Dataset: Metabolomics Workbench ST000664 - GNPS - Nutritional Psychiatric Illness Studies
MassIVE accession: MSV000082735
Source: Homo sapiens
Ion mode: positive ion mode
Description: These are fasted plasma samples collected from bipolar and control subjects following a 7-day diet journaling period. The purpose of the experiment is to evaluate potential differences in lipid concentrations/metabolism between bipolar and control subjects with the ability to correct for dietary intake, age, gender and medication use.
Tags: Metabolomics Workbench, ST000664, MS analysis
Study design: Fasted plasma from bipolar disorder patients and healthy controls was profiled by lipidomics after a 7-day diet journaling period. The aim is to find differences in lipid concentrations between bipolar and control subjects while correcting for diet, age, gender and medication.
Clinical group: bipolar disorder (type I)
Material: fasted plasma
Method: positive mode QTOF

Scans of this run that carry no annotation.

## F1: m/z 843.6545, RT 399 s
DOMINANT (over 40%)	785.583
INTERMEDIATE (10 to 40%)	184.073
MINOR (up to 10%)	784.579 / 185.076

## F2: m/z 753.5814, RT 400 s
DOMINANT (over 40%)	753.583
INTERMEDIATE (10 to 40%)	694.509 / 570.516
MINOR (up to 10%)	184.074 / 751.178 / 385.283

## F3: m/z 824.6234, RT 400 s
DOMINANT (over 40%)	766.569
INTERMEDIATE (10 to 40%)	824.613 / 184.074

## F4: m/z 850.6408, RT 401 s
DOMINANT (over 40%)	792.584
INTERMEDIATE (10 to 40%)	850.634 / 184.074

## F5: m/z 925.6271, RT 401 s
DOMINANT (over 40%)	731.601
INTERMEDIATE (10 to 40%)	184.074 / 925.628

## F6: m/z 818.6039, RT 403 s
DOMINANT (over 40%)	818.600 / 760.578
INTERMEDIATE (10 to 40%)	184.074

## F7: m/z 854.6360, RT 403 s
DOMINANT (over 40%)	796.579
INTERMEDIATE (10 to 40%)	854.632 / 184.074
MINOR (up to 10%)	795.590

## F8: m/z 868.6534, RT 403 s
DOMINANT (over 40%)	810.592
INTERMEDIATE (10 to 40%)	868.641 / 184.074

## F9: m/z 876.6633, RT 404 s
DOMINANT (over 40%)	818.599
INTERMEDIATE (10 to 40%)	876.655 / 184.073
MINOR (up to 10%)	761.576 / 794.573 / 779.555 / 816.542 / 734.555

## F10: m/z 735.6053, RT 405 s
DOMINANT (over 40%)	184.073
INTERMEDIATE (10 to 40%)	185.076
MINOR (up to 10%)	733.205 / 125.000 / 86.097 / 497.343

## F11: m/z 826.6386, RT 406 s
DOMINANT (over 40%)	768.586
INTERMEDIATE (10 to 40%)	826.637 / 184.073

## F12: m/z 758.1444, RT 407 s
DOMINANT (over 40%)	184.073
MINOR (up to 10%)	185.076 / 125.000 / 756.136 / 86.098 / 739.604

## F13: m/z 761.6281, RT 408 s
DOMINANT (over 40%)	184.073 / 185.075
INTERMEDIATE (10 to 40%)	759.140 / 125.001
MINOR (up to 10%)	184.963 / 497.341 / 86.098 / 184.850 / 496.337 / 578.518

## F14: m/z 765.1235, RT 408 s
DOMINANT (over 40%)	184.073 / 185.076 / 186.077
INTERMEDIATE (10 to 40%)	580.535 / 762.594 / 579.529 / 187.080 / 760.576 / 761.587
MINOR (up to 10%)	188.083

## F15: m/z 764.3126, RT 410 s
DOMINANT (over 40%)	184.073 / 185.076 / 186.078
INTERMEDIATE (10 to 40%)	579.530
MINOR (up to 10%)	187.080 / 761.579 / 760.564 / 125.001 / 750.558 / 361.274

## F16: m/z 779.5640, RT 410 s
DOMINANT (over 40%)	779.554
INTERMEDIATE (10 to 40%)	504.342
MINOR (up to 10%)	760.579 / 478.326 / 720.523 / 651.435 / 184.073 / 577.515 / 761.584 / 596.539

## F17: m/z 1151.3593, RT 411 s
DOMINANT (over 40%)	782.560 / 760.579
INTERMEDIATE (10 to 40%)	1151.357 / 761.586 / 783.568
MINOR (up to 10%)	184.073 / 723.486 / 599.504 / 762.582 / 745.593

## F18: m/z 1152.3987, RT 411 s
DOMINANT (over 40%)	760.577 / 782.562 / 783.565 / 761.582
INTERMEDIATE (10 to 40%)	784.576 / 762.588 / 184.072
MINOR (up to 10%)	723.490 / 724.493 / 599.497

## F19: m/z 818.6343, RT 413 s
DOMINANT (over 40%)	760.580
INTERMEDIATE (10 to 40%)	184.074
MINOR (up to 10%)	810.594

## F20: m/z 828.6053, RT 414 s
DOMINANT (over 40%)	828.607
INTERMEDIATE (10 to 40%)	770.597 / 184.073
MINOR (up to 10%)	811.602 / 810.596 / 812.604 / 769.596

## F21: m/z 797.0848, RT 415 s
DOMINANT (over 40%)	184.073 / 786.596
INTERMEDIATE (10 to 40%)	782.560 / 788.604 / 787.595 / 760.584 / 761.583 / 783.565 / 789.608 / 185.076

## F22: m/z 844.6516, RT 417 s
DOMINANT (over 40%)	786.594
INTERMEDIATE (10 to 40%)	844.645 / 184.073

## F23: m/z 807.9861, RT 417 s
DOMINANT (over 40%)	787.599 / 786.595 / 184.073
INTERMEDIATE (10 to 40%)	788.602
MINOR (up to 10%)	185.076 / 749.506 / 625.510

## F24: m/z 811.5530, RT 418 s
DOMINANT (over 40%)	184.073
INTERMEDIATE (10 to 40%)	185.076 / 808.995
MINOR (up to 10%)	125.001 / 525.372 / 86.098 / 524.368 / 184.962 / 527.331

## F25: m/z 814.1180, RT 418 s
DOMINANT (over 40%)	184.073
INTERMEDIATE (10 to 40%)	185.076 / 186.077
MINOR (up to 10%)	811.601 / 187.080 / 125.001

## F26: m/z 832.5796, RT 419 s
DOMINANT (over 40%)	832.576
INTERMEDIATE (10 to 40%)	773.504 / 649.511
MINOR (up to 10%)	810.595 / 811.600 / 184.073 / 627.526 / 774.595 / 146.982

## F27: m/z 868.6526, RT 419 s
DOMINANT (over 40%)	810.595
INTERMEDIATE (10 to 40%)	868.645 / 184.073

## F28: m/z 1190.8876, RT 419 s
DOMINANT (over 40%)	786.591 / 810.593 / 808.576
INTERMEDIATE (10 to 40%)	787.598 / 809.584 / 1190.877
MINOR (up to 10%)	811.595 / 184.073 / 760.581 / 761.576

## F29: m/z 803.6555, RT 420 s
DOMINANT (over 40%)	803.658
INTERMEDIATE (10 to 40%)	184.073 / 786.597
MINOR (up to 10%)	785.646 / 745.606 / 787.594 / 465.339 / 124.999 / 547.420 / 787.623

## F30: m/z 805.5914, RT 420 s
DOMINANT (over 40%)	184.073 / 502.327 / 506.357 / 786.596 / 663.435
INTERMEDIATE (10 to 40%)	603.536 / 783.570 / 765.476 / 787.604 / 782.565

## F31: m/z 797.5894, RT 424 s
DOMINANT (over 40%)	184.073 / 786.595
MINOR (up to 10%)	749.502 / 185.076 / 625.511 / 787.600 / 788.603 / 656.555 / 789.601 / 795.061

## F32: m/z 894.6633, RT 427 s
DOMINANT (over 40%)	836.611
INTERMEDIATE (10 to 40%)	894.664 / 184.073

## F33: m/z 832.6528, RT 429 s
DOMINANT (over 40%)	774.595
INTERMEDIATE (10 to 40%)	773.503 / 649.512 / 184.074
MINOR (up to 10%)	627.531 / 810.598 / 811.597

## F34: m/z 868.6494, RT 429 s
DOMINANT (over 40%)	810.594
INTERMEDIATE (10 to 40%)	868.646 / 184.074

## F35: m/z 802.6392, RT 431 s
DOMINANT (over 40%)	744.586 / 802.629
INTERMEDIATE (10 to 40%)	184.073
MINOR (up to 10%)	774.593 / 742.566 / 775.597 / 185.078

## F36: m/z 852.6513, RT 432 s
DOMINANT (over 40%)	794.601
INTERMEDIATE (10 to 40%)	852.649 / 184.073
MINOR (up to 10%)	793.489

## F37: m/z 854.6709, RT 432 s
DOMINANT (over 40%)	796.617
INTERMEDIATE (10 to 40%)	854.669 / 184.074
MINOR (up to 10%)	795.604

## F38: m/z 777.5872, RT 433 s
DOMINANT (over 40%)	386.277 / 385.273 / 636.541 / 392.292
INTERMEDIATE (10 to 40%)	393.294
MINOR (up to 10%)	509.284 / 719.572 / 759.544 / 184.073 / 307.300

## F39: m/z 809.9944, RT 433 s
DOMINANT (over 40%)	184.073
MINOR (up to 10%)	750.506 / 626.523 / 787.603 / 786.599 / 788.616 / 124.999 / 791.643 / 808.012 / 185.078

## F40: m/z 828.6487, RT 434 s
DOMINANT (over 40%)	770.600 / 828.658
INTERMEDIATE (10 to 40%)	184.073
MINOR (up to 10%)	768.588 / 822.626 / 185.076

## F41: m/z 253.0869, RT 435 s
DOMINANT (over 40%)	195.037 / 116.969
INTERMEDIATE (10 to 40%)	59.063
MINOR (up to 10%)	134.980 / 152.985 / 114.954 / 88.938 / 179.055 / 107.094

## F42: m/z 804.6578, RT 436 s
DOMINANT (over 40%)	746.602
INTERMEDIATE (10 to 40%)	804.654 / 184.073
MINOR (up to 10%)	253.088

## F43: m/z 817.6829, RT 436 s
DOMINANT (over 40%)	759.633
INTERMEDIATE (10 to 40%)	817.674 / 184.073
MINOR (up to 10%)	758.511 / 759.554 / 634.516

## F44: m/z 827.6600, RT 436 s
DOMINANT (over 40%)	769.588 / 184.073
INTERMEDIATE (10 to 40%)	762.603
MINOR (up to 10%)	185.079 / 812.600 / 665.617 / 544.328 / 813.592 / 824.618 / 820.636

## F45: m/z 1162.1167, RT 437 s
DOMINANT (over 40%)	610.582
INTERMEDIATE (10 to 40%)	762.597 / 763.599 / 784.596 / 759.638
MINOR (up to 10%)	59.063 / 184.073 / 786.590 / 834.615 / 816.565

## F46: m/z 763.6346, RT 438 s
DOMINANT (over 40%)	184.073
INTERMEDIATE (10 to 40%)	185.076
MINOR (up to 10%)	761.147 / 125.000 / 86.098 / 511.354

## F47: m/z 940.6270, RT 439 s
DOMINANT (over 40%)	746.601
INTERMEDIATE (10 to 40%)	940.631 / 184.073
MINOR (up to 10%)	880.594

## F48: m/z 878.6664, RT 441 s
DOMINANT (over 40%)	820.613
INTERMEDIATE (10 to 40%)	878.671 / 184.073
MINOR (up to 10%)	758.510 / 758.487 / 818.527

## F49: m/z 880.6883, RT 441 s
DOMINANT (over 40%)	822.630
INTERMEDIATE (10 to 40%)	880.683 / 184.073

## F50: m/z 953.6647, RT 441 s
DOMINANT (over 40%)	759.628
INTERMEDIATE (10 to 40%)	953.671 / 184.073
MINOR (up to 10%)	758.578 / 785.632 / 758.615

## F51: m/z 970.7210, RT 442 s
DOMINANT (over 40%)	952.700 / 628.596 / 970.711
INTERMEDIATE (10 to 40%)	646.607 / 610.586
MINOR (up to 10%)	264.267 / 262.253 / 790.648 / 626.568 / 776.615

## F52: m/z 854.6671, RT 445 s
DOMINANT (over 40%)	796.615
INTERMEDIATE (10 to 40%)	854.665 / 184.072

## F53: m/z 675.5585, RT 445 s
DOMINANT (over 40%)	675.560
INTERMEDIATE (10 to 40%)	59.064 / 184.072 / 640.507 / 640.528
MINOR (up to 10%)	339.287

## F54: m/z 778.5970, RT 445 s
DOMINANT (over 40%)	387.288 / 637.551 / 392.291
INTERMEDIATE (10 to 40%)	361.273
MINOR (up to 10%)	418.306 / 510.296 / 720.587 / 307.301 / 760.551 / 294.315

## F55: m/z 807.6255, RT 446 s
DOMINANT (over 40%)	807.628
INTERMEDIATE (10 to 40%)	748.553 / 624.564
MINOR (up to 10%)	184.072 / 579.525 / 788.617 / 805.034 / 749.608 / 146.983

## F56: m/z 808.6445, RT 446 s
DOMINANT (over 40%)	749.559 / 184.073 / 625.567
INTERMEDIATE (10 to 40%)	788.614 / 748.554 / 624.567 / 625.511
MINOR (up to 10%)	806.009

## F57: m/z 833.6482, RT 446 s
DOMINANT (over 40%)	833.642
INTERMEDIATE (10 to 40%)	774.570 / 650.581
MINOR (up to 10%)	775.615 / 184.074 / 788.600

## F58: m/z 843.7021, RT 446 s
DOMINANT (over 40%)	785.646
INTERMEDIATE (10 to 40%)	184.073 / 843.696
MINOR (up to 10%)	785.573 / 767.635

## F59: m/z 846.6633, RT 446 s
DOMINANT (over 40%)	788.609
INTERMEDIATE (10 to 40%)	846.655 / 184.073

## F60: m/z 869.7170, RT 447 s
DOMINANT (over 40%)	811.660
INTERMEDIATE (10 to 40%)	184.073 / 869.712
MINOR (up to 10%)	811.570

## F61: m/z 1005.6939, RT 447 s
DOMINANT (over 40%)	811.661
INTERMEDIATE (10 to 40%)	1005.685 / 184.073
MINOR (up to 10%)	811.591 / 810.594

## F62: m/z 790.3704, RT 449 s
DOMINANT (over 40%)	184.074
INTERMEDIATE (10 to 40%)	185.077
MINOR (up to 10%)	186.078 / 788.077

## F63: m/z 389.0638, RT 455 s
DOMINANT (over 40%)	195.036
INTERMEDIATE (10 to 40%)	116.968 / 371.054
MINOR (up to 10%)	389.064 / 134.979 / 152.989 / 329.005

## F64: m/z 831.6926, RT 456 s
DOMINANT (over 40%)	831.689 / 773.647
INTERMEDIATE (10 to 40%)	184.074
MINOR (up to 10%)	813.676 / 755.641

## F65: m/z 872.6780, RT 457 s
DOMINANT (over 40%)	814.627
INTERMEDIATE (10 to 40%)	872.674 / 184.074

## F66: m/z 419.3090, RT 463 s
DOMINANT (over 40%)	419.310
INTERMEDIATE (10 to 40%)	410.307 / 162.947 / 262.254 / 314.979
MINOR (up to 10%)	149.021 / 180.954 / 118.917 / 86.098 / 222.017

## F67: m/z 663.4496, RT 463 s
DOMINANT (over 40%)	663.449 / 607.385
INTERMEDIATE (10 to 40%)	495.262 / 551.325
MINOR (up to 10%)	439.203 / 383.141 / 327.081 / 484.389 / 486.389 / 628.463

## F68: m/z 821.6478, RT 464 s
DOMINANT (over 40%)	821.644
INTERMEDIATE (10 to 40%)	762.571 / 763.596 / 638.577
MINOR (up to 10%)	184.074

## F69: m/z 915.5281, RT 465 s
DOMINANT (over 40%)	721.504
INTERMEDIATE (10 to 40%)	253.089 / 195.038
MINOR (up to 10%)	857.484 / 915.534 / 857.675 / 59.064 / 184.072 / 116.968 / 833.608

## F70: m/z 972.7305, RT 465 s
DOMINANT (over 40%)	954.717 / 630.614 / 972.723
INTERMEDIATE (10 to 40%)	612.600 / 264.268 / 648.622
MINOR (up to 10%)	912.667 / 614.614 / 600.615 / 792.645

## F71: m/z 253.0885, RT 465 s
DOMINANT (over 40%)	195.037 / 116.969 / 59.064
MINOR (up to 10%)	134.979 / 152.990 / 114.952 / 88.938 / 236.172

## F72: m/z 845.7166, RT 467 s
DOMINANT (over 40%)	787.663
INTERMEDIATE (10 to 40%)	184.074 / 845.717
MINOR (up to 10%)	769.655

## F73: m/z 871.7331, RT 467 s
DOMINANT (over 40%)	813.678
INTERMEDIATE (10 to 40%)	184.074 / 871.732
MINOR (up to 10%)	795.668 / 811.061

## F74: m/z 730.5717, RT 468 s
DOMINANT (over 40%)	730.569 / 339.288
INTERMEDIATE (10 to 40%)	392.290 / 589.549
MINOR (up to 10%)	462.289 / 307.299 / 294.315 / 247.246 / 712.577 / 367.327

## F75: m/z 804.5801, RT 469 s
DOMINANT (over 40%)	804.584
INTERMEDIATE (10 to 40%)	746.600 / 385.272 / 184.072
MINOR (up to 10%)	420.322 / 787.652 / 663.565 / 508.288 / 795.684 / 621.479

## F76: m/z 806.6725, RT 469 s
DOMINANT (over 40%)	748.614
INTERMEDIATE (10 to 40%)	184.073
MINOR (up to 10%)	665.578 / 604.598 / 777.097 / 586.583 / 389.298 / 421.331 / 386.269

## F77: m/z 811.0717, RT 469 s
DOMINANT (over 40%)	751.572 / 627.582 / 184.073
INTERMEDIATE (10 to 40%)	750.572 / 626.579
MINOR (up to 10%)	787.661 / 752.573 / 628.590 / 752.602 / 793.658

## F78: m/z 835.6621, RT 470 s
DOMINANT (over 40%)	835.658
INTERMEDIATE (10 to 40%)	776.586 / 652.595
MINOR (up to 10%)	832.971

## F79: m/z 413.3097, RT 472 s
DOMINANT (over 40%)	413.312
INTERMEDIATE (10 to 40%)	404.305 / 293.005 / 232.984 / 162.947
MINOR (up to 10%)	264.268 / 311.018 / 222.020 / 250.997 / 353.028

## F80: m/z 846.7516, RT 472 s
DOMINANT (over 40%)	788.663
INTERMEDIATE (10 to 40%)	184.074
MINOR (up to 10%)	787.663 / 185.077 / 770.656

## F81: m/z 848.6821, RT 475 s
DOMINANT (over 40%)	790.628
INTERMEDIATE (10 to 40%)	184.073
MINOR (up to 10%)	789.668 / 789.580

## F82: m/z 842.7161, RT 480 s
DOMINANT (over 40%)	784.579 / 184.073
INTERMEDIATE (10 to 40%)	824.676
MINOR (up to 10%)	766.654 / 662.631 / 680.655 / 836.694 / 604.586 / 185.077 / 59.063

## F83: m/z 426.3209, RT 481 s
DOMINANT (over 40%)	426.317
INTERMEDIATE (10 to 40%)	417.316 / 262.250 / 162.948
MINOR (up to 10%)	264.270 / 411.317 / 222.021 / 417.815 / 184.069 / 104.111

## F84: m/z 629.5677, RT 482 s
DOMINANT (over 40%)	577.520 / 339.289 / 313.272 / 629.559
INTERMEDIATE (10 to 40%)	59.064 / 265.253 / 257.248 / 551.495
MINOR (up to 10%)	239.233 / 611.593

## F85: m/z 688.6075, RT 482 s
DOMINANT (over 40%)	653.566
INTERMEDIATE (10 to 40%)	688.599 / 341.303 / 579.531
MINOR (up to 10%)	313.274 / 671.569 / 415.338 / 387.310 / 339.289 / 389.301

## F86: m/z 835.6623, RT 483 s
DOMINANT (over 40%)	835.659
INTERMEDIATE (10 to 40%)	776.586 / 652.594
MINOR (up to 10%)	184.073 / 832.993

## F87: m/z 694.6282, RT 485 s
DOMINANT (over 40%)	579.531 / 694.629
INTERMEDIATE (10 to 40%)	100.113 / 634.482
MINOR (up to 10%)	407.251 / 322.213 / 321.211 / 577.634 / 253.255 / 83.087

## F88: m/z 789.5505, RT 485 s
DOMINANT (over 40%)	184.074 / 195.036
INTERMEDIATE (10 to 40%)	789.555 / 185.077
MINOR (up to 10%)	116.969 / 186.077 / 771.658 / 125.001

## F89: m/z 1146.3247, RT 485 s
DOMINANT (over 40%)	1146.318
INTERMEDIATE (10 to 40%)	355.069 / 371.100 / 551.630 / 445.121 / 1111.293 / 429.090
MINOR (up to 10%)	550.627 / 341.017 / 503.106

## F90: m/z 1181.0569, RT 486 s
DOMINANT (over 40%)	612.553 / 577.515 / 551.498
INTERMEDIATE (10 to 40%)	586.540 / 313.274 / 339.289 / 1181.054 / 595.528
MINOR (up to 10%)	569.505 / 802.692

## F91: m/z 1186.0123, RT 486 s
DOMINANT (over 40%)	617.509 / 591.492
INTERMEDIATE (10 to 40%)	1186.007

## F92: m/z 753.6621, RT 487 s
DOMINANT (over 40%)	753.664
INTERMEDIATE (10 to 40%)	693.491 / 633.471
MINOR (up to 10%)	59.064 / 321.208 / 723.573 / 393.295 / 591.487 / 724.071 / 361.282

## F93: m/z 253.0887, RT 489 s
DOMINANT (over 40%)	195.037 / 116.969 / 59.064
INTERMEDIATE (10 to 40%)	253.089
MINOR (up to 10%)	134.979 / 114.953 / 88.938 / 152.989

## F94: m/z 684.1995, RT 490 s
DOMINANT (over 40%)	684.196
INTERMEDIATE (10 to 40%)	429.086 / 341.016 / 355.068
MINOR (up to 10%)	221.084 / 281.051 / 207.031 / 400.982 / 266.999 / 359.029

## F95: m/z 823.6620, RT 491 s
DOMINANT (over 40%)	823.659
INTERMEDIATE (10 to 40%)	764.586 / 640.595

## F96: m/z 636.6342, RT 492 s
DOMINANT (over 40%)	636.635
INTERMEDIATE (10 to 40%)	601.515 / 59.064 / 618.615
MINOR (up to 10%)	264.269 / 339.286 / 337.272 / 600.601 / 578.592 / 252.274

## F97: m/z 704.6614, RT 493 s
DOMINANT (over 40%)	704.660
INTERMEDIATE (10 to 40%)	59.063
MINOR (up to 10%)	184.073 / 628.602 / 669.590 / 262.255 / 185.077 / 264.269 / 646.619 / 686.567

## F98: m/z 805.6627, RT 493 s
DOMINANT (over 40%)	184.073 / 787.662 / 801.678
INTERMEDIATE (10 to 40%)	622.490 / 185.077 / 643.529 / 186.077 / 746.478 / 747.607 / 59.063

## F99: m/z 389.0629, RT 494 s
DOMINANT (over 40%)	195.037
INTERMEDIATE (10 to 40%)	116.969 / 371.056
MINOR (up to 10%)	389.068 / 134.979 / 152.990 / 329.011

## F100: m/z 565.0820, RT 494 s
DOMINANT (over 40%)	371.054
INTERMEDIATE (10 to 40%)	195.036 / 565.077
MINOR (up to 10%)	329.009 / 310.993 / 353.042 / 268.949 / 116.970 / 295.005 / 219.177
